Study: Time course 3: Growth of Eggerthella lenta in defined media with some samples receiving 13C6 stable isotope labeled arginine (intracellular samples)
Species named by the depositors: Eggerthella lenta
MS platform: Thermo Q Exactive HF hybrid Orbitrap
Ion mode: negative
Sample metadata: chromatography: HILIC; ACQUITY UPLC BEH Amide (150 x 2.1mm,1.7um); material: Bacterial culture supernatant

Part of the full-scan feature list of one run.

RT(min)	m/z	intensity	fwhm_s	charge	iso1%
2.62	341.008	1.8e4	7	-	-
2.63	131.071	1.8e5	24	-	-
2.63	348.086	6.3e4	7	-	-
2.63	115.004	1.5e4	39	-	-
2.63	178.051	1.5e4	15	-	-
2.63	340.855	1.5e4	17	-	-
2.63	112.981	1.4e4	25	-	-
2.63	167.035	1.4e4	7	-	-
2.63	110.025	1.4e4	36	-	-
2.64	188.075	9.8e4	15	1	12
2.64	128.960	9.0e4	89	-	-
2.64	91.020	5.1e4	15	-	-
2.64	113.008	3.2e4	14	-	-
2.64	391.024	1.8e4	4	-	-
2.65	131.035	6.7e4	10	-	-
2.65	134.014	3.4e4	4	-	-
2.65	132.016	3.2e4	3	-	-
2.65	249.922	2.2e4	16	-	-
2.65	221.030	1.8e4	15	-	-
2.65	334.006	1.5e4	10	-	-
2.66	204.932	1.8e4	20	-	-
2.70	115.015	1.6e5	6	-	-
2.70	133.012	9.6e4	5	-	-
2.70	132.016	3.5e4	4	-	-
2.70	191.073	3.2e4	4	-	-
2.70	145.031	3.0e4	4	-	-
2.70	172.007	2.8e4	9	-	-
2.70	212.017	2.4e4	22	-	-
2.70	146.906	1.8e4	22	-	-
2.70	168.067	1.4e4	4	-	-
2.71	135.011	1.9e5	6	-	-
2.71	90.987	4.7e4	12	-	-
2.71	214.018	4.5e4	8	-	-
2.71	91.000	2.1e4	19	-	-
2.71	231.867	1.9e4	10	-	-
2.71	215.905	1.7e4	4	-	-
2.73	206.032	3.5e4	15	-	-
2.73	112.963	3.0e4	16	-	-
2.74	134.014	5.4e4	4	-	-
2.74	143.933	1.7e4	35	-	-
2.75	212.130	1.8e4	9	-	-
2.78	151.020	1.4e4	23	-	-
2.79	203.021	4.9e4	14	-	-
2.79	159.008	3.0e4	17	-	-
2.79	178.018	2.4e4	22	-	-
2.79	249.021	1.9e4	13	-	-
2.80	133.012	1.7e5	6	-	-
2.80	104.021	1.1e5	17	-	-
2.80	160.936	1.1e5	36	-	-
2.80	138.988	3.4e4	24	-	-
2.80	202.998	3.3e4	29	-	-
2.80	107.013	3.2e4	23	-	-
2.80	247.005	2.8e4	16	-	-
2.80	117.000	2.4e4	13	-	-
2.80	190.918	1.4e4	11	-	-
2.81	204.018	1.7e5	16	-	-
2.81	132.016	8.0e4	14	-	-
2.81	61.010	6.2e4	24	-	-
2.81	205.840	5.6e4	82	-	-
2.81	174.059	4.1e4	14	-	-
2.81	218.013	3.8e4	10	-	-
2.81	206.013	3.7e4	9	-	-
2.81	179.015	3.6e4	17	-	-
2.81	151.023	3.4e4	39	-	-
2.81	158.012	2.9e4	14	-	-
2.81	161.007	1.8e4	14	-	-
2.81	106.017	1.6e4	20	-	-
2.81	150.026	1.6e4	9	-	-
2.81	219.010	1.6e4	21	-	-
2.81	131.014	1.5e4	17	-	-
2.81	145.070	1.4e4	52	-	-
2.83	196.008	2.6e4	17	-	-
2.83	190.978	2.3e4	26	-	-
2.85	134.014	7.4e4	18	-	-
2.85	112.964	2.8e4	14	-	-
2.85	177.019	2.1e4	9	-	-
2.85	146.906	1.6e4	11	-	-
2.85	103.025	1.6e4	16	-	-
2.87	88.009	5.5e4	31	-	-
2.87	90.988	4.4e4	12	-	-
2.89	61.998	4.2e4	22	-	-
2.89	113.008	3.3e4	12	-	-
2.89	146.972	1.9e4	22	-	-
2.90	152.001	1.6e4	36	-	-
2.90	246.009	1.4e4	21	-	-
2.90	232.859	1.4e4	92	-	-
2.91	263.852	4.0e4	32	-	-
2.91	301.826	2.0e4	30	-	-
2.91	238.913	1.7e4	31	-	-
2.91	182.919	1.6e4	47	-	-
2.93	190.881	2.3e4	32	-	-
2.93	248.025	2.1e4	14	-	-
2.93	161.936	1.4e4	36	-	-
2.94	112.987	3.5e4	11	-	-
2.94	190.878	1.5e4	7	-	-
2.95	140.986	4.9e4	4	-	-
2.95	113.008	3.1e4	11	-	-
2.95	388.842	2.0e4	25	-	-
2.95	146.972	1.6e4	27	-	-
2.95	192.933	1.4e4	11	-	-
2.97	117.000	1.5e4	11	-	-
2.98	159.939	2.6e4	34	-	-
2.98	212.133	2.1e4	23	-	-
2.98	231.999	1.6e4	28	-	-
3.01	115.040	6.5e4	15	-	-
3.01	227.067	3.9e4	7	-	-
3.03	149.028	1.6e5	17	-	-
3.03	273.073	7.5e4	7	1	11
3.03	290.063	5.0e4	7	-	-
3.03	201.983	1.8e4	25	-	-
3.03	161.045	1.4e4	49	-	-
3.04	258.042	2.4e4	7	-	-
3.04	100.953	1.5e4	15	-	-
3.04	352.893	1.4e4	8	-	-
3.05	335.985	2.8e4	8	-	-
3.05	350.896	1.6e4	6	-	-
3.05	289.980	1.6e4	8	-	-
3.06	91.020	4.0e4	12	-	-
3.06	234.061	2.8e4	8	-	-
3.06	253.050	2.5e4	6	-	-
3.06	275.032	1.5e4	7	-	-
3.09	376.813	1.5e4	58	-	-
3.12	133.012	6.4e4	12	-	-
3.12	299.829	2.1e4	32	-	-
3.12	209.834	2.0e4	75	-	-
3.14	140.986	5.7e4	9	-	-
3.15	132.016	3.5e4	6	-	-
3.15	112.964	3.1e4	23	-	-
3.15	212.019	2.4e4	32	-	-
3.15	112.981	1.4e4	38	-	-
3.17	112.987	3.3e4	9	-	-
3.18	134.014	4.7e4	4	-	-
3.18	200.075	2.9e4	8	-	-
3.18	118.927	1.9e4	49	-	-
3.18	146.906	1.7e4	23	-	-
3.18	231.868	1.6e4	30	-	-
3.18	112.990	1.5e4	27	-	-
3.19	120.996	1.9e4	13	-	-
3.24	100.953	1.7e4	10	-	-
3.24	163.914	1.4e4	105	-	-
3.25	61.980	3.6e4	17	-	-
3.25	212.005	1.8e4	36	-	-
3.28	91.019	4.7e4	8	-	-
3.29	212.130	2.2e4	18	-	-
3.29	190.976	2.2e4	8	-	-
3.31	102.949	1.6e5	6	-	-
3.31	218.103	4.7e4	6	-	-
3.34	168.067	9.3e4	26	-	-
3.34	325.862	3.5e4	84	-	-
3.34	211.915	1.6e4	29	-	-
3.36	181.072	9.4e4	6	-	-
3.36	159.887	2.6e4	93	-	-
3.38	112.965	2.8e4	7	-	-
3.38	100.953	1.5e4	12	-	-
3.38	146.907	1.4e4	12	-	-
3.39	61.998	3.4e4	5	-	-
3.39	113.008	2.7e4	5	-	-
3.39	161.885	1.4e4	61	-	-
3.41	146.971	1.6e4	11	-	-
3.42	316.909	2.1e4	83	-	-
3.42	246.928	1.4e4	23	-	-
3.43	309.102	2.0e5	11	1	15
3.43	163.897	7.5e4	93	-	-
3.43	112.987	3.9e4	18	-	-
3.43	231.871	1.6e4	22	-	-
3.45	134.014	3.0e4	18	-	-
3.45	218.876	2.8e4	84	-	-
3.45	229.901	1.9e4	38	-	-
3.45	115.923	1.6e4	12	-	-
3.45	231.865	1.5e4	27	-	-
3.46	140.986	4.8e4	11	-	-
3.46	133.051	2.3e4	11	-	-
3.46	108.936	1.7e4	35	-	-
3.46	248.887	1.5e4	26	-	-
3.46	246.864	1.4e4	34	-	-
3.47	91.020	5.0e4	21	-	-
3.47	113.007	2.9e4	19	-	-
3.49	155.866	1.5e4	88	-	-
3.51	212.131	2.3e4	21	-	-
3.51	190.977	2.1e4	20	-	-
3.51	231.996	1.8e4	37	-	-
3.52	136.892	1.9e4	52	-	-
3.52	162.940	1.9e4	62	-	-
3.52	196.853	1.9e4	54	-	-
3.53	89.005	6.9e4	25	-	-
3.53	275.906	2.2e4	38	-	-
3.53	115.944	1.4e4	37	-	-
3.55	116.072	8.5e4	40	-	-
3.55	317.830	5.6e4	65	-	-
3.55	134.895	5.5e4	85	-	-
3.55	226.909	4.4e4	70	-	-
3.55	90.987	4.3e4	4	-	-
3.55	61.979	3.2e4	4	-	-
3.55	194.906	2.0e4	54	-	-
3.55	161.914	1.9e4	82	-	-
3.56	260.916	1.4e4	59	-	-
3.57	135.945	3.5e4	89	-	-
3.58	212.134	1.8e4	5	-	-
3.58	146.971	1.4e4	11	-	-
3.61	209.919	2.7e4	84	-	-
